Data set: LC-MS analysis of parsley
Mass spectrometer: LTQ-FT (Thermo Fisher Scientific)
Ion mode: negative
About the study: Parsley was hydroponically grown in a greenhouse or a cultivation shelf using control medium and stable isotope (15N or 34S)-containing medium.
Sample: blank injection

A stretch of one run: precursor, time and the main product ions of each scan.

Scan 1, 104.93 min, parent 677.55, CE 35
439.80 213
517.60 243
547.52 348
603.52 458
617.78 225
619.41 266
621.78 286
633.46 254
635.77 238
641.23 237
651.94 324
660.69 241
661.92 999
677.34 197

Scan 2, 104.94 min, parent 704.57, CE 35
433.26 155
448.45 265
450.05 219
543.84 134
604.52 165
631.72 127
636.90 178
651.57 464
667.43 256
686.68 790
687.98 999
688.73 372
689.88 363
704.70 293

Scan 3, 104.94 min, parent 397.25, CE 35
131.03 82
256.80 97
295.14 93
305.36 61
323.50 60
325.33 885
325.95 84
331.10 89
333.28 51
335.28 156
343.41 999
353.14 245
377.15 46
379.45 408

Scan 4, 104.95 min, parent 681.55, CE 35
285.45 250
330.96 293
361.15 512
445.37 572
580.52 377
600.29 339
618.65 319
623.74 514
625.47 240
637.47 999
643.64 503
645.59 522
652.89 294
663.25 871

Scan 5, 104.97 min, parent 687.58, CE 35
641.73 999

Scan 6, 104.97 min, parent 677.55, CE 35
387.15 135
411.26 137
547.53 208
596.77 136
605.40 485
617.03 214
625.53 141
633.38 186
635.27 382
641.35 184
643.18 385
643.86 155
660.65 489
661.58 999

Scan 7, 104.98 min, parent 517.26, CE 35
463.33 999
473.23 55
475.51 108
499.38 125

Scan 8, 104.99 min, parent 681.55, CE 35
255.45 193
275.29 799
359.48 197
445.41 999
561.23 162
591.59 284
592.92 191
619.85 149
627.30 185
635.48 219
645.44 572
662.64 328
663.55 211
666.26 232

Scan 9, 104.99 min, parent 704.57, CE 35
413.29 311
460.43 167
482.40 183
605.62 184
606.68 391
644.69 212
652.38 189
660.53 210
661.45 184
662.53 287
670.80 256
687.59 999
688.68 940
689.51 868

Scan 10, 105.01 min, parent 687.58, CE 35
641.79 999

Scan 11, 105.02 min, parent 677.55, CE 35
291.17 239
393.06 409
530.68 401
597.24 226
615.80 999
617.03 250
622.72 253
632.31 503
632.96 340
634.72 529
646.93 225
660.25 569
663.37 619
677.40 333

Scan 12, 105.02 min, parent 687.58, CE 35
641.82 419
642.76 999

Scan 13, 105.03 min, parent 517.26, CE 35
463.41 999
481.06 66
499.50 144
501.33 82

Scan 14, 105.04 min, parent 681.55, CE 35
412.21 195
423.54 180
445.34 999
503.59 230
565.33 253
605.73 189
607.24 394
618.07 233
627.40 202
634.94 165
636.97 260
638.53 162
643.53 206
663.76 204

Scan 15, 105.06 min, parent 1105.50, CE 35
711.39 610
775.71 659
790.34 206
799.71 409
1001.70 174
1029.37 537
1058.48 999
1068.91 804

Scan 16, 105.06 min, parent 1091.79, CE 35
759.39 207
1019.14 212
1028.81 74
1055.88 999

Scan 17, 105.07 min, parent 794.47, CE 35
420.55 89
464.17 76
712.63 67
741.86 78
749.53 100
750.59 999

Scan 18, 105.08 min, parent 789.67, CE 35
559.29 999
742.79 564
743.62 956
746.38 867

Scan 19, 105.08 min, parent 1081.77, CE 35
748.64 164
750.55 595
751.72 128
990.96 92
1037.91 320
1059.13 999

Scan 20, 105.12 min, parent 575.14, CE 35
457.27 48
501.27 195
531.12 999

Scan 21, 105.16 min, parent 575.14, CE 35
501.32 168
531.13 999

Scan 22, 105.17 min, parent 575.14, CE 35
458.34 43
501.22 138
502.20 146
531.14 827
532.15 999

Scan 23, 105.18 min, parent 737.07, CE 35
591.17 999
647.00 110
662.71 68
693.38 43

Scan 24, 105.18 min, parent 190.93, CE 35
146.82 999

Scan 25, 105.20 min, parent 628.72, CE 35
336.93 244
482.60 999

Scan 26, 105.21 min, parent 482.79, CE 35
190.90 58
336.92 999

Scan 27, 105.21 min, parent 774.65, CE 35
336.75 87
482.80 346
484.83 52
628.46 999

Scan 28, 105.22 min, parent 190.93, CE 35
146.83 999

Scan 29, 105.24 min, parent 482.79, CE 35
190.96 54
336.83 999

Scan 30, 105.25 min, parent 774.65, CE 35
336.88 72
482.73 341
628.49 999

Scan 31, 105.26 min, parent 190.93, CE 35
146.92 999

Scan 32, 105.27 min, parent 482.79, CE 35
190.91 43
336.88 999

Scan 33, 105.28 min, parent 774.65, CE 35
336.90 80
482.71 283
628.50 999

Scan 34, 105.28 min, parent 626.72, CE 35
334.84 222
336.91 182
480.07 101
480.74 999
482.72 280
535.75 49
536.83 123
552.79 708
570.48 221
580.84 74
582.57 523
584.50 44
609.00 89

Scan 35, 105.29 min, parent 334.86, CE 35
144.86 81
146.89 85
188.87 636
190.88 663
260.88 85
290.91 999

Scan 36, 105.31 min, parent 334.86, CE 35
144.97 84
146.89 94
188.95 746
190.96 757
260.81 93
290.77 999

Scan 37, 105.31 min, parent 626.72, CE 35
334.93 95
336.84 153
480.16 332
480.85 654
482.75 289
535.84 93
536.81 180
552.76 999
570.06 50
570.72 126
580.73 59
582.63 626
598.56 64

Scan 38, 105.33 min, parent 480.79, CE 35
190.86 53
334.84 999
336.87 406
436.12 49
436.92 299

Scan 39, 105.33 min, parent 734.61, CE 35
588.83 500
616.67 42
660.63 999

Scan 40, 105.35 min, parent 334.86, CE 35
144.85 95
146.91 94
188.93 678
190.89 672
260.92 94
290.89 999

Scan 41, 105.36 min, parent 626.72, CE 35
334.87 189
336.86 187
480.07 144
480.74 999
482.11 56
482.79 325
536.65 301
552.62 702
570.54 147
580.81 59
582.04 99
582.71 289
603.73 52
617.32 75

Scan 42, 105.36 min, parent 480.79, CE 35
190.92 51
290.98 49
334.74 999
336.33 41
336.96 381
436.74 376

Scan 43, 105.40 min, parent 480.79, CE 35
334.13 94
334.95 999
336.83 555
406.98 44
435.02 75
435.82 100
436.81 494
462.74 46

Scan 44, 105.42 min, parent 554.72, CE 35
408.88 247
480.69 999
498.11 50
498.78 69
510.61 120

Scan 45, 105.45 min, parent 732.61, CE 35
514.88 53
588.73 604
660.72 999
677.85 62
690.57 50
716.46 52

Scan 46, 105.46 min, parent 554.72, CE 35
408.83 254
480.73 999
497.93 66
498.68 49
510.66 123

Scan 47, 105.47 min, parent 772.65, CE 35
336.86 46
480.68 168
482.71 87
626.51 999
628.26 218
628.93 72
682.62 121
698.60 229
726.97 134
728.74 62
749.25 45

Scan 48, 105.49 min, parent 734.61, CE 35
514.82 45
588.66 695
660.61 999

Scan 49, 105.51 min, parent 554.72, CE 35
408.87 393
480.82 999
498.02 54
498.73 95
509.99 86
510.85 129

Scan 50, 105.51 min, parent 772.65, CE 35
337.04 46
480.75 157
482.62 126
625.96 87
626.62 999
628.70 142
682.49 89
698.54 203
726.55 45
728.58 45
754.42 59

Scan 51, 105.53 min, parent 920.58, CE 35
482.80 204
628.49 717
631.16 54
772.52 92
774.33 999
784.75 90
828.76 50
830.47 156
846.58 77
848.57 60
858.63 69
876.47 46
898.42 117
902.11 45

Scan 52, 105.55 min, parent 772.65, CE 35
480.63 119
482.74 122
552.86 139
626.59 999
628.32 208
682.73 96
698.71 227
701.68 64
726.78 118
728.55 64
746.55 107
749.21 99
754.31 88
756.73 62

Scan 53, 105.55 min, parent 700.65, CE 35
480.87 89
554.79 999
610.73 254
626.59 78
655.07 71
700.50 66

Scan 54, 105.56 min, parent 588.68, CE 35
442.86 345
498.63 46
514.81 999
532.12 87
532.72 190
544.19 78
544.85 69
560.96 59

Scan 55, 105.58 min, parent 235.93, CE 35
145.92 999

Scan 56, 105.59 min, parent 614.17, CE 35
305.91 226
307.30 244
467.78 634
523.74 999
524.86 461
539.79 333
542.10 149
567.86 197
569.12 387
569.76 557
577.93 164
578.74 125
584.73 153
596.47 190

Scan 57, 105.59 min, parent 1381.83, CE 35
1089.16 345
1235.35 999
1291.46 322
1307.44 390

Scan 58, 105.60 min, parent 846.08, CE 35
480.78 340
699.66 256
755.61 508
756.65 999
771.51 474
772.57 395
799.68 450
800.53 308
801.69 235
810.15 411
811.14 428
813.71 715
815.57 565
824.67 491

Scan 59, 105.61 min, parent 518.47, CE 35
428.41 564
429.20 267
432.07 460
433.72 226
446.89 389
456.80 388
465.73 627
472.89 421
473.68 707
474.69 679
482.36 307
488.74 479
494.62 999
499.74 308

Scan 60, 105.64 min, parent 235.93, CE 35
145.91 999
191.87 46
